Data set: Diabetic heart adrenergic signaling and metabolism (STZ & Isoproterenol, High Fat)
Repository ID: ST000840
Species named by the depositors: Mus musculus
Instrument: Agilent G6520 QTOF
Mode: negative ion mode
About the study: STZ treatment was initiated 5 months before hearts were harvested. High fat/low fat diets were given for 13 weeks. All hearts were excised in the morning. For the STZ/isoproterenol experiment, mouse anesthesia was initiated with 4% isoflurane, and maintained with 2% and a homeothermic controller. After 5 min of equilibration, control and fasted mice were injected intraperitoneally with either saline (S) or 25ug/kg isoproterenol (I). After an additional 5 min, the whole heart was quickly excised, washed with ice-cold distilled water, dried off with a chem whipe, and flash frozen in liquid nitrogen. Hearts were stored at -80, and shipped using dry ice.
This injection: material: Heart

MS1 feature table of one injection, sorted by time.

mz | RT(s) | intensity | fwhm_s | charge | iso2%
156.947 | 927 | 1.0e3 | 74 | - | -
155.947 | 927 | 8.8e2 | 34 | - | -
450.304 | 927 | 8.3e2 | 10 | - | -
491.276 | 927 | 7.8e2 | 17 | - | -
293.891 | 927 | 7.4e2 | 35 | - | -
347.212 | 927 | 7.4e2 | 16 | - | -
582.366 | 927 | 6.2e2 | 50 | - | -
263.010 | 928 | 8.1e2 | 18 | - | -
257.928 | 928 | 7.7e2 | 6 | - | -
221.843 | 928 | 6.8e2 | 13 | - | -
486.255 | 928 | 5.9e2 | 21 | - | -
530.319 | 929 | 6.0e2 | 25 | - | -
470.259 | 929 | 5.7e2 | 7 | - | -
828.990 | 930 | 1.2e3 | 164 | - | -
408.281 | 930 | 1.1e3 | 25 | - | -
416.270 | 931 | 1.0e3 | 23 | - | -
1010.005 | 931 | 6.6e2 | 115 | - | -
488.283 | 932 | 1.3e3 | 60 | - | -
617.349 | 933 | 9.1e2 | 92 | - | -
417.275 | 933 | 6.1e2 | 7 | - | -
250.983 | 933 | 6.0e2 | 5 | - | -
219.845 | 934 | 1.0e3 | 79 | - | -
199.808 | 934 | 5.7e2 | 12 | - | -
312.906 | 935 | 1.0e3 | 21 | - | -
255.825 | 935 | 8.0e2 | 14 | - | -
530.324 | 935 | 7.0e2 | 8 | - | -
470.255 | 935 | 6.3e2 | 5 | - | -
418.248 | 935 | 5.9e2 | 17 | - | -
116.961 | 937 | 7.2e2 | 8 | - | -
273.882 | 937 | 6.5e2 | 16 | - | -
263.007 | 938 | 9.2e2 | 9 | - | -
462.274 | 938 | 8.5e2 | 40 | - | -
257.821 | 938 | 8.2e2 | 26 | - | -
475.298 | 938 | 6.9e2 | 9 | - | -
406.249 | 938 | 6.2e2 | 61 | - | -
306.076 | 939 | 8.5e2 | 56 | - | -
290.905 | 939 | 7.1e2 | 16 | - | -
211.079 | 940 | 8.6e2 | 92 | - | -
959.974 | 941 | 1.2e3 | 210 | - | -
274.882 | 941 | 1.0e3 | 61 | - | -
